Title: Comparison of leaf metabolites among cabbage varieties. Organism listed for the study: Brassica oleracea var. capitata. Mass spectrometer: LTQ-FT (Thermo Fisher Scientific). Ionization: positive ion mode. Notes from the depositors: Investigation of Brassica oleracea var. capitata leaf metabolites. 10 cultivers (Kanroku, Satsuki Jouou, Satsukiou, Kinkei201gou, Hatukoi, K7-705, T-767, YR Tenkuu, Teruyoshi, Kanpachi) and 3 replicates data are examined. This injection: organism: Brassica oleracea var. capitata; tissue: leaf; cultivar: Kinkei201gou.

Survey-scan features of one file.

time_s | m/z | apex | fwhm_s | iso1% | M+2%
1362 | 294.263 | 9.4e3 | 17 | - | -
1363 | 1139.651 | 2.1e4 | 53 | - | -
1363 | 607.264 | 1.3e4 | 82 | - | -
1365 | 249.206 | 1.9e4 | 31 | - | -
1365 | 801.222 | 1.5e4 | 10 | - | -
1366 | 869.271 | 2.6e4 | 7 | - | -
1366 | 382.029 | 2.2e4 | 35 | - | -
1366 | 1123.599 | 8.8e3 | 84 | - | -
1368 | 308.000 | 1.8e4 | 45 | - | -
1368 | 755.240 | 1.4e4 | 7 | - | -
1368 | 324.206 | 8.6e3 | 12 | - | -
1370 | 142.097 | 1.0e4 | 29 | - | -
1372 | 224.185 | 1.5e4 | 28 | - | -
1372 | 915.320 | 1.3e4 | 11 | - | -
1374 | 628.202 | 3.9e4 | 10 | - | -
1374 | 635.145 | 2.5e4 | 8 | - | -
1374 | 633.169 | 2.1e4 | 14 | - | -
1374 | 306.086 | 1.6e4 | 11 | - | -
1374 | 323.133 | 1.2e4 | 14 | - | -
1375 | 681.128 | 2.9e4 | 15 | - | -
1375 | 611.176 | 2.6e4 | 10 | - | -
1375 | 500.177 | 1.9e4 | 17 | - | -
1375 | 611.209 | 1.8e4 | 6 | - | -
1375 | 914.398 | 1.2e4 | 11 | - | -
1375 | 391.283 | 8.8e3 | 15 | - | -
1375 | 376.021 | 7.9e3 | 43 | - | -
1377 | 351.155 | 4.4e4 | 10 | - | -
1377 | 683.125 | 3.7e4 | 10 | 41 | -
1377 | 716.230 | 3.1e4 | 8 | - | -
1377 | 962.961 | 2.6e4 | 14 | 128 | -
1377 | 914.318 | 2.1e4 | 17 | - | -
1377 | 344.053 | 1.8e4 | 11 | - | -
1377 | 376.060 | 9.7e3 | 6 | - | -
1377 | 235.173 | 8.2e3 | 16 | - | -
1377 | 320.105 | 8.1e3 | 8 | - | -
1378 | 411.139 | 6.0e4 | 10 | - | -
1378 | 643.213 | 4.3e4 | 11 | 35 | -
1378 | 699.203 | 2.1e4 | 6 | - | -
1380 | 660.239 | 3.3e4 | 11 | - | -
1380 | 914.348 | 1.6e4 | 17 | - | -
1380 | 294.264 | 9.1e3 | 37 | - | -
1382 | 320.110 | 2.1e4 | 18 | - | -
1382 | 249.206 | 1.9e4 | 20 | - | -
1382 | 320.106 | 1.8e4 | 11 | - | -
1384 | 613.211 | 1.0e4 | 27 | - | -
1384 | 320.116 | 9.6e3 | 16 | - | -
1386 | 609.270 | 3.4e4 | 15 | - | -
1386 | 198.185 | 1.4e4 | 23 | - | -
1386 | 946.396 | 1.2e4 | 11 | - | -
1386 | 469.338 | 7.9e3 | 16 | - | -
1387 | 494.100 | 2.4e4 | 7 | - | -
1387 | 309.997 | 1.4e4 | 11 | - | -
1387 | 1121.732 | 1.1e4 | 16 | - | -
1387 | 199.029 | 9.8e3 | 28 | - | -
1389 | 266.232 | 5.0e4 | 43 | - | -
1389 | 609.292 | 3.3e4 | 13 | - | -
1389 | 249.206 | 2.0e4 | 22 | - | -
1389 | 1146.753 | 1.5e4 | 15 | - | -
1391 | 224.185 | 2.0e4 | 16 | - | -
1391 | 380.039 | 1.5e4 | 6 | - | -
1393 | 469.353 | 5.3e4 | 26 | - | -
1393 | 408.071 | 2.4e4 | 10 | - | -
1395 | 381.035 | 3.1e4 | 70 | - | -
1395 | 235.173 | 7.7e3 | 68 | - | -
1398 | 336.106 | 5.3e4 | 16 | - | -
1398 | 532.183 | 3.9e4 | 8 | - | -
1398 | 1187.531 | 3.0e4 | 10 | 85 | -
1398 | 811.402 | 2.5e4 | 31 | - | -
1398 | 1363.511 | 2.4e4 | 10 | 118 | -
1398 | 142.097 | 1.3e4 | 18 | - | -
1399 | 531.138 | 4.1e4 | 8 | - | -
1399 | 610.211 | 1.6e4 | 42 | - | -
1401 | 376.042 | 4.2e4 | 116 | - | -
1401 | 1107.367 | 2.8e4 | 7 | - | -
1401 | 713.135 | 2.3e4 | 7 | - | -
1403 | 944.382 | 3.7e4 | 14 | 36 | -
1403 | 353.126 | 2.0e4 | 9 | - | -
1403 | 336.100 | 1.7e4 | 7 | - | -
1405 | 378.040 | 4.3e4 | 12 | 15 | -
1405 | 198.185 | 9.3e3 | 20 | - | -
1409 | 526.142 | 3.8e4 | 9 | - | -
1414 | 249.206 | 1.4e4 | 23 | - | -
1415 | 492.207 | 5.0e4 | 9 | - | -
1415 | 382.029 | 2.3e4 | 50 | - | -
1417 | 1333.501 | 2.7e4 | 9 | - | -
1417 | 493.117 | 2.0e4 | 19 | - | -
1419 | 742.240 | 5.3e4 | 9 | 44 | -
1419 | 385.160 | 1.2e4 | 15 | - | -
1421 | 812.419 | 1.3e4 | 39 | - | -
1421 | 142.097 | 8.9e3 | 30 | - | -
1423 | 964.309 | 2.8e4 | 9 | 50 | -
1423 | 267.236 | 7.6e3 | 11 | - | -
1426 | 641.270 | 1.4e4 | 96 | - | -
1426 | 610.296 | 1.2e4 | 17 | - | -
1430 | 539.619 | 1.2e4 | 40 | - | -
1430 | 1102.622 | 1.0e4 | 88 | - | -
1432 | 1147.757 | 1.4e4 | 48 | - | -
1434 | 524.126 | 4.5e4 | 13 | - | -
1434 | 380.039 | 1.1e4 | 22 | - | -
1434 | 207.159 | 8.3e3 | 29 | - | -
1436 | 405.060 | 1.8e4 | 9 | - | -
1436 | 249.206 | 1.6e4 | 13 | - | -
1441 | 382.029 | 2.3e4 | 11 | - | -
1441 | 1132.737 | 9.5e3 | 13 | - | -
1441 | 541.615 | 8.2e3 | 15 | - | -
1443 | 834.522 | 9.8e3 | 23 | - | -
1445 | 772.250 | 2.2e4 | 6 | - | -
1445 | 1146.753 | 1.8e4 | 54 | - | -
1447 | 657.265 | 9.1e3 | 11 | - | -
1447 | 723.213 | 7.7e3 | 18 | - | -
1449 | 266.232 | 4.7e4 | 56 | - | -
1449 | 811.877 | 9.2e3 | 49 | - | -
1449 | 469.340 | 7.9e3 | 21 | - | -
1454 | 474.233 | 4.2e4 | 9 | - | -
1454 | 903.292 | 3.2e4 | 8 | 36 | -
1457 | 469.353 | 5.6e4 | 64 | - | -
1457 | 1144.386 | 2.2e4 | 8 | - | -
1457 | 269.810 | 1.1e4 | 18 | - | -
1459 | 610.273 | 1.8e4 | 61 | - | -
1459 | 551.853 | 1.7e4 | 71 | - | -
1459 | 224.185 | 1.5e4 | 40 | - | -
1459 | 198.185 | 1.1e4 | 30 | - | -
1459 | 142.097 | 1.0e4 | 16 | - | -
1461 | 501.159 | 2.6e4 | 8 | - | -
1461 | 359.746 | 1.3e4 | 25 | - | -
1461 | 612.289 | 1.2e4 | 52 | - | -
1461 | 391.284 | 1.1e4 | 68 | - | -
1461 | 540.593 | 9.3e3 | 51 | - | -
1463 | 742.255 | 3.0e4 | 11 | - | -
1463 | 1118.764 | 1.0e4 | 44 | - | -
1466 | 382.029 | 2.0e4 | 32 | - | -
1466 | 309.997 | 1.3e4 | 49 | - | -
1466 | 540.939 | 9.5e3 | 28 | - | -
1468 | 380.037 | 1.3e4 | 15 | - | -
1468 | 199.029 | 9.6e3 | 35 | - | -
1472 | 381.035 | 2.8e4 | 17 | - | -
1472 | 457.285 | 1.6e4 | 20 | - | -
1474 | 142.097 | 9.8e3 | 13 | - | -
1476 | 224.185 | 1.8e4 | 20 | - | -
1476 | 812.420 | 1.3e4 | 50 | - | -
1476 | 811.459 | 8.0e3 | 15 | - | -
1477 | 1495.790 | 1.6e4 | 386 | - | -
1480 | 469.353 | 5.9e4 | 40 | - | -
1483 | 381.035 | 2.9e4 | 36 | - | -
1485 | 359.749 | 1.3e4 | 27 | - | -
1487 | 1123.594 | 1.2e4 | 55 | 80 | -
1487 | 1132.736 | 7.6e3 | 16 | - | -
1489 | 380.037 | 1.8e4 | 10 | - | -
1489 | 215.849 | 1.1e4 | 19 | - | -
1489 | 811.440 | 8.5e3 | 36 | - | -
1489 | 379.043 | 8.4e3 | 31 | - | -
1491 | 610.273 | 1.6e4 | 11 | - | -
1491 | 142.097 | 9.7e3 | 19 | - | -
1491 | 235.173 | 8.0e3 | 81 | - | -
1494 | 528.179 | 3.7e4 | 9 | - | -
1494 | 625.163 | 3.6e4 | 9 | - | -
1494 | 470.357 | 3.0e4 | 124 | - | -
1494 | 224.185 | 1.7e4 | 27 | - | -
1494 | 1104.705 | 8.0e3 | 38 | - | -
1496 | 378.039 | 4.8e4 | 85 | - | -
1496 | 382.029 | 2.4e4 | 23 | - | -
1496 | 223.523 | 9.5e3 | 45 | - | -
1498 | 526.142 | 3.8e4 | 8 | - | -
1498 | 309.997 | 1.2e4 | 25 | - | -
1502 | 610.296 | 1.2e4 | 26 | - | -
1504 | 266.232 | 5.7e4 | 51 | - | -
1504 | 224.185 | 1.4e4 | 15 | - | -
1504 | 810.955 | 1.0e4 | 63 | - | -
1508 | 551.351 | 2.5e4 | 30 | - | -
1509 | 528.625 | 2.1e4 | 10 | - | -
1509 | 249.206 | 2.1e4 | 18 | - | -
1511 | 738.250 | 4.9e4 | 10 | - | -
1511 | 978.353 | 2.4e4 | 10 | - | -
1511 | 978.380 | 1.3e4 | 12 | - | -
1511 | 1121.730 | 1.2e4 | 38 | - | -
1513 | 978.262 | 5.2e4 | 12 | 41 | 28
1513 | 738.215 | 4.1e4 | 10 | - | -
1515 | 457.206 | 3.4e4 | 8 | - | -
1515 | 1118.764 | 1.0e4 | 89 | - | -
1519 | 224.185 | 1.6e4 | 15 | - | -
1522 | 380.028 | 2.3e4 | 17 | - | -
1522 | 198.185 | 1.4e4 | 26 | - | -
1522 | 142.097 | 1.3e4 | 28 | - | -
1522 | 727.363 | 1.0e4 | 31 | - | -
1524 | 619.276 | 4.2e4 | 9 | - | -
1524 | 382.029 | 2.2e4 | 34 | - | -
1526 | 236.179 | 1.3e4 | 17 | - | -
1530 | 948.291 | 3.9e4 | 13 | 42 | -
1532 | 249.206 | 2.0e4 | 33 | - | -
1532 | 810.453 | 1.3e4 | 76 | - | -
1535 | 739.234 | 2.1e4 | 16 | - | -
1537 | 610.212 | 2.9e4 | 13 | 38 | -
1539 | 493.117 | 1.4e4 | 55 | - | -
1541 | 851.547 | 1.1e4 | 26 | - | -
1541 | 610.305 | 1.1e4 | 129 | - | -
1541 | 1102.622 | 1.0e4 | 33 | - | -
1541 | 1147.758 | 8.8e3 | 15 | - | -
1543 | 224.185 | 1.3e4 | 22 | - | -
1546 | 380.037 | 1.6e4 | 26 | - | -
1546 | 391.284 | 8.7e3 | 38 | - | -
